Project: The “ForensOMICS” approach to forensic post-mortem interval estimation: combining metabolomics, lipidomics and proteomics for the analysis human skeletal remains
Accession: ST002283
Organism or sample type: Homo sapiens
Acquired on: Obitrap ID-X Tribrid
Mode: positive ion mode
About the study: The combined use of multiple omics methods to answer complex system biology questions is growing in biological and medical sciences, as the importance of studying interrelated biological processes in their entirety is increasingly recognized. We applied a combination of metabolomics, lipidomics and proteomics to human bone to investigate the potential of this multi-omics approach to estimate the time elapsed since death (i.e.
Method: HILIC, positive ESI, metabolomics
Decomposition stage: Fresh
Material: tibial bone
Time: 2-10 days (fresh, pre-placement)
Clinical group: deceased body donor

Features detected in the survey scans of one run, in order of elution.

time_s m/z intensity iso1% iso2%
157 128.0701 3.2e5 - -
157 199.1070 2.5e5 - -
157 244.1283 2.1e5 - -
157 239.1379 1.9e5 - -
157 123.0436 1.9e5 - -
157 267.1695 1.4e5 - -
157 152.0701 1.3e5 - -
157 355.1966 1.2e5 - -
157 378.1652 1.2e5 - -
157 187.1434 1.2e5 - -
157 172.0962 1.2e5 - -
157 230.1491 9.8e4 - -
157 562.3415 8.8e4 - -
157 209.1279 8.0e4 - -
157 142.0858 7.6e4 - -
157 112.0753 7.4e4 - -
157 156.0650 7.0e4 - -
157 211.1070 6.5e4 - -
157 185.1278 6.2e4 - -
157 272.2575 3.1e5 - -
157 328.2320 2.8e5 - -
157 357.3467 2.8e5 - -
157 317.2576 2.5e5 - -
157 213.1227 1.8e5 - -
157 177.1017 1.4e5 - -
157 409.1711 1.4e5 - -
157 315.2019 1.1e5 - -
157 260.1233 1.0e5 - -
157 254.1128 1.0e5 - -
157 375.1636 8.3e4 - -
157 270.1803 8.3e4 - -
157 282.1438 7.7e4 - -
157 280.1642 7.4e4 - -
158 308.1208 1.7e5 - -
158 278.1470 1.0e5 - -
158 141.0654 8.7e4 - -
158 111.0549 6.5e4 - -
158 423.2218 4.9e4 - -
159 525.2864 2.8e5 - -
159 754.1851 2.7e5 - -
159 553.1175 2.6e5 - -
159 688.2263 2.3e5 - -
159 569.3125 2.2e5 - -
159 296.1031 2.1e5 - -
159 306.2417 1.9e5 - -
159 241.1175 1.9e5 - -
159 453.2089 1.8e5 - -
159 365.1566 1.7e5 - -
159 416.2848 1.5e5 - -
159 401.2384 1.5e5 - -
159 555.1147 1.5e5 - -
159 494.1116 1.4e5 - -
159 107.0698 1.4e5 - -
159 252.1311 1.3e5 - -
159 277.1039 1.3e5 - -
159 459.2795 1.2e5 - -
159 598.1388 1.2e5 - -
159 374.1805 1.0e5 - -
159 496.1090 9.7e4 - -
159 518.3158 9.6e4 - -
159 400.2546 9.0e4 - -
159 174.1119 9.0e4 - -
159 318.2994 7.5e4 - -
159 129.1018 6.5e4 - -
159 108.0552 5.3e4 - -
159 752.1874 2.9e5 - -
159 233.0778 2.8e5 - -
159 146.0596 2.7e5 - -
159 548.3917 2.6e5 - -
159 370.7352 2.2e5 - -
159 256.1283 2.1e5 - -
159 517.1872 1.9e5 - -
159 372.2587 1.9e5 - -
159 115.0862 1.8e5 - -
159 483.3754 1.7e5 - -
159 298.1751 1.6e5 - -
159 329.3152 1.5e5 - -
159 259.1278 1.5e5 - -
159 281.1101 1.4e5 - -
159 140.1429 1.3e5 - -
159 371.1918 1.1e5 - -
159 149.0228 1.1e5 - -
159 167.0810 9.0e4 - -
159 346.2765 8.0e4 - -
159 694.4201 7.4e4 - -
159 338.1678 7.2e4 - -
159 166.0857 7.1e4 - -
159 611.7204 6.9e4 - -
159 144.1743 6.8e4 - -
159 211.1798 6.4e4 - -
159 279.1582 5.4e4 - -
160 593.0868 7.2e4 - -
161 401.7629 3.4e5 39 -
161 274.2732 3.3e5 - -
161 392.7483 2.8e5 36 -
161 872.5393 2.7e5 53 -
161 301.2840 2.5e5 - -
161 916.5652 2.4e5 - -
161 300.2160 2.2e5 - -
161 572.4302 2.1e5 - -
161 667.2410 2.1e5 - -
161 603.2786 2.0e5 - -
161 560.3259 1.8e5 - -
161 316.1856 1.8e5 - -
161 309.1798 1.8e5 - -
161 414.7612 1.7e5 - -
161 626.0611 1.5e5 - -
161 602.4408 1.5e5 - -
161 436.7739 1.4e5 - -
161 282.1902 1.3e5 - -
161 340.2087 1.2e5 - -
161 301.1862 1.2e5 - -
161 201.1955 1.1e5 - -
161 280.2261 1.1e5 - -
161 248.1121 9.8e4 - -
161 132.1014 9.8e4 - -
161 357.1761 9.7e4 - -
161 594.9448 9.6e4 - -
161 379.1585 9.1e4 - -
161 638.9710 8.8e4 - -
161 185.0915 8.8e4 - -
161 616.9575 8.4e4 - -
161 606.3674 8.4e4 - -
161 865.5924 8.2e4 - -
161 230.2471 8.2e4 - -
161 424.3625 7.6e4 - -
161 270.0939 6.9e4 - -
161 539.7165 6.8e4 - -
161 536.4017 6.5e4 - -
161 568.4764 6.4e4 - -
161 650.3935 6.1e4 - -
161 143.0810 5.5e4 - -
161 219.1736 2.0e5 - -
161 516.2999 1.2e5 - -
161 429.2121 7.4e4 - -
161 277.1902 5.9e4 - -
161 342.2117 5.1e4 - -
161 294.1423 5.1e4 - -
162 197.1278 3.4e5 - -
162 225.1226 3.1e5 - -
162 648.3783 1.8e5 - -
162 604.3522 1.3e5 - -
162 960.5923 1.1e5 - -
162 115.0498 8.8e4 - -
162 265.1151 8.5e4 - -
163 188.2003 2.6e5 - -
163 242.1491 1.6e5 - -
163 189.0517 9.0e4 - -
163 736.4302 7.2e4 - -
163 159.0759 6.5e4 - -
163 138.0657 5.4e4 - -
163 384.1196 5.1e4 - -
163 182.1897 1.4e5 - -
163 297.2275 7.0e4 - -
163 253.1164 5.6e4 - -
163 110.0596 4.7e4 - -
164 352.1472 1.5e5 - -
164 362.1373 9.5e4 - -
164 309.1547 8.5e4 - -
164 197.1643 4.8e4 - -
164 546.2911 4.8e4 - -
164 279.1308 4.7e4 - -
164 170.9693 1.2e5 - -
164 198.1271 9.2e4 - -
164 239.1381 7.4e4 - -
164 286.1752 6.4e4 - -
164 318.9495 6.3e4 - -
164 314.1701 6.0e4 - -
165 257.1487 1.8e5 - -
165 155.1538 1.1e5 - -
165 375.2235 1.1e5 - -
165 388.2186 9.9e4 - -
165 651.1192 6.8e4 - -
165 140.0701 6.7e4 - -
165 663.4519 6.2e4 - -
165 907.5611 5.2e4 - -
165 468.3883 5.2e4 - -
165 280.1644 4.9e4 - -
165 540.4453 4.9e4 - -
165 866.0956 4.8e4 - -
166 255.1330 2.1e5 - -
166 173.4602 1.9e5 - -
166 298.2003 1.0e5 - -
166 212.1175 9.9e4 - -
166 622.8953 9.0e4 - -
166 246.2418 7.7e4 - -
166 817.6413 7.6e4 - -
166 442.2286 7.3e4 - -
166 700.5544 6.9e4 - -
166 167.1173 6.7e4 - -
166 569.0675 6.3e4 - -
166 195.1122 5.4e4 - -
166 789.6115 5.3e4 - -
166 735.0205 5.0e4 - -
166 921.6886 4.9e4 - -
166 760.4596 4.7e4 - -
166 227.1383 2.3e5 - -
166 220.0961 1.9e5 - -
166 120.0803 1.1e5 - -
166 298.1387 1.1e5 - -
166 173.0914 9.9e4 - -
166 166.0857 9.3e4 - -
166 665.7945 6.3e4 77 -
166 316.1494 6.0e4 - -
166 685.5627 5.6e4 - -
166 216.1950 5.2e4 - -
166 196.1073 5.0e4 - -
166 224.1023 4.8e4 - -
167 331.1603 5.7e4 - -
168 185.1278 3.2e5 - -
168 199.1070 2.3e5 - -
168 427.3886 1.9e5 25 -
168 285.2276 1.5e5 - -
168 456.3309 8.4e4 - -
168 216.1335 7.5e4 - -
168 534.3859 6.9e4 - -
168 169.0966 6.6e4 - -
168 572.9315 6.3e4 - -
168 607.7619 6.2e4 - -
168 453.2700 6.2e4 - -
168 402.2334 6.0e4 - -
168 520.2387 5.5e4 - -
168 261.1436 5.3e4 - -
168 377.3256 4.8e4 - -
168 216.2314 4.7e4 - -
168 624.9551 4.7e4 - -
168 167.1061 1.4e5 - -
168 290.2065 1.4e5 - -
168 303.2017 1.3e5 - -
168 357.1762 1.3e5 - -
168 449.6232 1.1e5 73 -
168 116.0701 9.9e4 - -
168 721.5047 9.1e4 - -
168 727.0231 8.9e4 - -
168 171.1122 8.0e4 - -
168 379.1585 7.9e4 - -
168 413.2387 6.2e4 - -
168 793.0618 5.7e4 - -
168 172.1327 5.3e4 - -
168 150.1272 5.1e4 - -
168 612.7590 4.9e4 - -
168 492.3071 4.7e4 - -
169 594.4433 2.3e5 - -
169 710.9477 1.6e5 - -
169 197.0914 1.2e5 - -
169 486.2911 7.2e4 - -
169 298.1850 6.6e4 - -
169 622.4391 6.4e4 - -
169 229.1175 6.3e4 - -
169 626.3951 5.1e4 - -
169 668.9818 4.8e4 - -
170 211.1911 9.9e4 - -
170 441.2335 9.7e4 - -
170 473.2982 8.7e4 89 -
170 271.1644 8.3e4 - -
170 458.6231 7.5e4 93 -
170 226.0113 6.3e4 - -
170 410.1704 3.4e5 21 -
170 305.1561 4.7e4 - -
171 158.1646 5.5e4 - -
171 655.0774 4.8e4 - -
171 507.2433 1.3e5 - -
171 494.8104 1.3e5 - -
171 487.9734 1.1e5 73 -
171 210.1230 1.1e5 - -
171 282.1419 9.3e4 - -
171 611.7204 6.5e4 - -
171 274.1388 6.5e4 - -
171 512.2700 5.5e4 - -
171 121.0431 4.9e4 - -
171 206.1016 4.9e4 - -
171 228.0835 4.8e4 - -
171 408.2215 4.8e4 - -
172 284.1594 2.0e5 - -
172 250.1154 1.2e5 - -
172 280.1258 1.2e5 - -
172 244.1899 9.7e4 - -
172 258.1439 9.2e4 - -
172 466.2914 8.4e4 - -
172 301.1859 7.4e4 - -
172 212.1386 6.2e4 - -
172 453.7838 4.7e4 - -
172 238.1153 3.2e5 - -
172 323.1680 2.3e5 - -
172 288.2158 2.0e5 - -
172 463.2153 7.9e4 - -
172 532.3342 5.8e4 - -
173 204.1223 2.4e5 - -
173 184.1073 9.9e4 - -
173 471.7945 7.1e4 - -
173 224.0998 6.9e4 - -
173 296.1210 6.4e4 - -
173 219.1735 5.9e4 - -
173 202.1179 5.8e4 - -
173 198.1229 5.2e4 - -
173 372.2232 4.8e4 - -
174 172.0961 1.6e5 - -
174 199.0705 1.1e5 - -
174 821.0121 8.6e4 - -
174 114.0544 8.5e4 - -
174 328.2651 8.5e4 - -
174 502.6494 8.2e4 - -
174 219.0755 8.1e4 - -
174 174.1117 7.7e4 - -
174 239.0993 7.6e4 - -
174 406.2071 7.3e4 - -
174 471.2906 7.2e4 - -
174 183.1120 6.5e4 - -
174 269.0523 6.3e4 - -
174 225.1335 6.0e4 - -
174 310.2001 5.7e4 - -
174 517.3241 4.9e4 - -
174 184.9848 4.9e4 - -
174 276.1544 1.3e5 - -
174 524.3357 7.0e4 - -
174 142.0493 5.3e4 - -
175 399.3571 1.5e5 - -
175 130.0857 5.2e4 - -
175 496.4196 4.6e4 - -
176 300.2886 2.5e5 - -
176 886.0485 2.3e5 42 -
176 282.2781 1.2e5 - -
176 328.1854 1.1e5 - -
176 349.1828 7.7e4 - -
176 207.0868 7.7e4 - -
176 437.2347 6.4e4 - -
176 269.0734 6.4e4 - -
176 142.0857 6.3e4 - -
176 459.1898 6.0e4 - -
176 103.9551 5.8e4 - -
176 393.2094 5.6e4 - -
176 965.7139 4.8e4 - -
176 408.3677 4.7e4 - -
176 423.7762 4.7e4 - -
176 110.0595 4.6e4 - -
177 351.1652 6.6e4 - -
177 350.1678 5.5e4 - -
178 885.5467 2.8e5 60 -
178 155.0808 2.3e5 - -
178 907.5598 2.3e5 125 -
178 343.1602 2.0e5 - -
178 365.1424 1.7e5 - -
178 388.2185 8.2e4 - -
178 324.1519 7.3e4 - -
178 302.1699 7.2e4 - -
178 952.5879 7.2e4 - -
178 401.2137 7.0e4 - -
178 656.0809 6.8e4 - -
178 597.7132 6.6e4 - -
178 286.1386 6.2e4 - -
178 143.1173 6.1e4 - -
178 407.3107 5.9e4 - -
178 489.8140 5.2e4 - -
178 487.2495 5.0e4 - -
178 160.0961 3.3e5 - -
178 173.4605 2.8e5 - -
178 344.2422 2.8e5 14 -
178 599.3779 2.1e5 - -
178 286.1750 1.9e5 - -
178 929.5730 1.7e5 88 -
178 655.7465 1.4e5 - -
178 254.1125 1.1e5 - -
178 483.8770 1.0e5 - -
178 308.1569 1.0e5 - -
178 194.1169 1.0e5 - -
178 139.1224 8.7e4 - -
178 227.1858 8.3e4 - -
178 420.3059 8.2e4 - -
178 265.1569 7.6e4 - -
178 583.7424 7.5e4 - -
178 510.3174 6.4e4 - -
178 371.2395 6.4e4 - -
178 666.1296 6.3e4 - -
178 308.1205 5.9e4 - -
178 887.6063 5.4e4 - -
178 297.2411 5.3e4 - -
178 230.1126 5.3e4 - -
178 287.1702 5.2e4 - -
178 358.2070 4.9e4 - -
178 815.0752 4.8e4 - -
178 454.2283 4.7e4 - -
179 300.1543 2.0e5 - -
179 242.1741 5.7e4 - -
179 421.1686 5.4e4 - -
179 322.1363 9.4e4 - -
179 651.1187 5.1e4 - -
180 279.1305 5.8e4 - -
180 995.6141 4.6e4 107 -
181 655.0776 2.0e5 95 -
181 257.1486 1.3e5 - -
181 641.4055 6.9e4 - -
181 973.6000 5.9e4 117 -
181 533.8405 4.6e4 - -
181 197.1278 2.7e5 - -
181 242.1491 2.7e5 - -
181 669.7530 1.4e5 114 -
181 483.2915 9.8e4 - -
181 684.4280 9.6e4 72 -
181 951.5859 8.6e4 121 -
181 264.1312 8.4e4 - -
